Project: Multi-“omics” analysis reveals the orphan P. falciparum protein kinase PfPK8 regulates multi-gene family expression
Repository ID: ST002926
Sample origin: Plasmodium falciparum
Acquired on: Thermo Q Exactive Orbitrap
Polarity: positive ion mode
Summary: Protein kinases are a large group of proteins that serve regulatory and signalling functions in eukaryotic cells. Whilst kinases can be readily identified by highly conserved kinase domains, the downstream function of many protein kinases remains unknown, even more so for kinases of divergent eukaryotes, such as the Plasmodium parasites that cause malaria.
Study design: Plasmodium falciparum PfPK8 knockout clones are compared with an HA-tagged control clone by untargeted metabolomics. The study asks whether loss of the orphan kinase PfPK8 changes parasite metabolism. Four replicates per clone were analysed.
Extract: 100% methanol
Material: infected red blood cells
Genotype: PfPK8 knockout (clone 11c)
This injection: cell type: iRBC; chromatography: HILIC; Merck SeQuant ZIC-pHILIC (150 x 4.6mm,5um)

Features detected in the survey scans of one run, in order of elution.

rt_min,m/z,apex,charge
13.73,133.050,3.1e5,-
13.73,422.106,2.1e5,-
13.73,424.157,1.8e5,-
13.73,479.199,1.7e5,-
13.74,197.066,3.0e5,-
13.74,100.112,2.3e5,-
13.76,219.048,1.1e6,1
13.76,179.055,7.8e5,-
13.76,290.172,4.7e5,-
13.76,235.022,2.7e5,-
13.76,268.164,1.9e5,-
13.76,457.270,1.4e5,-
13.77,566.219,2.4e5,-
13.77,155.043,1.7e5,-
13.77,133.086,1.7e5,-
13.77,148.072,1.5e5,-
13.77,212.069,1.3e5,-
13.77,334.125,1.2e5,-
13.79,309.129,8.2e5,1
13.79,553.265,2.3e5,-
13.79,335.064,2.1e5,-
13.81,190.071,1.0e6,1
13.81,144.982,9.5e5,-
13.81,133.061,8.7e5,-
13.81,146.980,4.9e5,-
13.81,205.068,3.5e5,-
13.81,255.059,3.2e5,-
13.81,342.166,3.0e5,-
13.81,146.165,2.5e5,-
13.81,170.042,2.3e5,-
13.81,273.052,1.3e5,-
13.82,304.114,7.8e5,1
13.82,508.261,3.1e5,-
13.82,364.135,2.0e5,-
13.82,271.033,1.6e5,-
13.82,478.251,1.6e5,-
13.82,90.055,1.5e5,-
13.82,172.060,1.3e5,-
13.84,285.069,7.7e5,1
13.84,131.053,1.4e5,-
13.85,100.112,2.3e5,-
13.85,380.130,2.0e5,-
13.85,204.098,2.0e5,-
13.85,395.141,2.0e5,-
13.85,547.149,1.8e5,-
13.85,702.071,1.5e5,-
13.85,909.288,1.4e5,-
13.87,245.077,5.1e5,-
13.87,301.043,4.5e5,-
13.87,259.114,3.3e5,-
13.87,147.065,3.3e5,-
13.87,130.966,3.0e5,-
13.87,361.208,3.0e5,-
13.87,251.164,2.9e5,-
13.87,129.055,2.3e5,-
13.87,200.113,2.2e5,-
13.87,165.076,1.8e5,-
13.87,544.236,1.7e5,-
13.87,253.085,1.6e5,-
13.87,258.181,1.6e5,-
13.87,513.150,1.5e5,-
13.89,183.086,9.3e5,-
13.89,410.141,8.8e5,1
13.89,686.098,7.4e5,1
13.89,302.135,2.4e5,-
13.89,366.151,1.9e5,-
13.89,829.148,1.7e5,-
13.89,470.261,1.7e5,-
13.89,186.136,1.5e5,-
13.89,320.093,1.4e5,-
13.89,412.304,1.3e5,-
13.90,134.045,1.4e6,-
13.90,148.073,3.1e5,-
13.90,993.178,1.8e5,-
13.90,340.804,1.7e5,-
13.92,1006.660,6.5e5,2
13.92,340.215,4.7e5,2
13.92,342.141,4.0e5,-
13.92,289.164,3.0e5,-
13.92,148.047,2.6e5,-
13.92,212.073,2.5e5,-
13.92,966.175,2.3e5,1
13.92,276.196,2.2e5,-
13.92,477.141,1.6e5,-
13.93,675.106,8.6e5,2
13.93,570.171,7.2e5,1
13.93,412.138,4.4e5,-
13.93,828.648,3.1e5,-
13.93,100.112,2.2e5,-
13.93,665.163,1.3e5,-
13.95,267.098,1.0e6,1
13.95,1149.713,9.0e5,1
13.95,331.756,4.0e5,-
13.95,245.205,2.5e5,-
13.95,88.076,1.6e5,-
13.96,995.671,1.1e6,2
13.96,332.518,1.0e6,2
13.96,308.140,8.6e5,-
13.96,663.996,8.5e5,-
13.96,235.634,3.2e5,-
13.96,441.344,2.9e5,-
13.96,664.617,1.7e5,-
13.98,664.209,6.5e5,-
13.98,455.349,6.4e5,-
13.98,166.027,2.5e5,-
13.99,1149.213,8.7e5,1
13.99,469.339,4.0e5,-
13.99,279.159,3.9e5,-
13.99,697.539,3.3e5,-
13.99,97.025,3.2e5,-
13.99,312.091,2.8e5,-
13.99,177.091,2.5e5,-
14.01,303.068,1.3e6,-
14.01,308.149,1.1e6,-
14.01,97.029,9.0e5,-
14.01,413.289,8.4e5,-
14.01,497.199,6.9e5,-
14.01,299.220,4.6e5,-
14.01,136.056,3.6e5,-
14.01,247.140,3.2e5,-
14.01,244.154,3.2e5,-
14.01,173.092,1.4e5,-
14.02,456.209,6.3e5,-
14.02,290.081,4.8e5,-
14.02,355.658,3.7e5,-
14.02,242.630,2.6e5,-
14.04,526.373,3.2e5,-
14.04,107.911,3.0e5,-
14.04,123.059,1.6e5,-
14.06,971.700,5.3e5,-
14.06,230.079,4.6e5,-
14.07,307.959,4.4e5,-
14.07,245.629,4.1e5,-
14.07,142.032,3.2e5,-
14.10,291.064,1.1e6,-
14.10,1124.741,6.9e5,2
14.10,162.022,6.3e5,-
14.10,710.309,5.6e5,-
14.10,214.118,3.6e5,-
14.10,413.790,3.4e5,-
14.10,1100.271,3.1e5,2
14.10,171.101,2.8e5,-
14.10,342.166,1.5e5,-
14.10,370.005,1.4e5,-
14.12,233.059,1.2e6,-
14.12,520.177,4.1e5,-
14.12,357.283,3.7e5,-
14.12,245.059,3.3e5,-
14.12,148.065,1.7e5,-
14.13,922.257,6.5e5,1
14.13,338.182,6.0e5,-
14.13,519.179,4.2e5,-
14.13,161.096,4.0e5,-
14.13,251.164,3.2e5,-
14.13,347.249,1.4e5,-
14.13,993.179,1.4e5,-
14.15,345.079,1.5e6,-
14.15,365.112,2.2e5,-
14.15,711.312,2.0e5,-
14.16,174.087,3.8e5,-
14.16,308.242,3.1e5,-
14.16,200.068,2.4e5,-
14.16,364.719,2.2e5,-
14.16,314.159,2.1e5,-
14.18,250.119,4.2e5,-
14.18,505.262,3.1e5,-
14.20,304.114,6.3e5,-
14.20,439.194,4.0e5,-
14.20,816.702,3.0e5,-
14.20,334.260,2.8e5,-
14.20,192.138,1.9e5,-
14.20,526.876,1.9e5,-
14.20,372.269,1.4e5,-
14.21,145.050,1.2e6,-
14.21,104.071,1.1e6,-
14.21,231.140,7.5e5,-
14.21,239.139,7.3e5,-
14.21,163.060,6.7e5,-
14.21,144.138,5.3e5,-
14.21,340.216,5.1e5,-
14.21,127.039,5.0e5,-
14.21,85.028,3.8e5,-
14.21,626.661,3.6e5,-
14.21,162.076,3.4e5,-
14.21,346.070,3.1e5,-
14.21,130.966,3.0e5,-
14.21,1029.741,2.9e5,-
14.21,958.212,2.8e5,2
14.21,212.073,2.7e5,-
14.21,473.047,2.7e5,-
14.21,213.090,2.2e5,-
14.21,851.228,2.0e5,-
14.21,527.283,2.0e5,-
14.21,265.180,1.6e5,-
14.21,88.076,1.5e5,-
14.21,214.100,1.3e5,-
14.23,637.156,4.6e5,-
14.23,875.701,3.7e5,2
14.23,780.703,3.4e5,-
14.23,1087.285,3.1e5,-
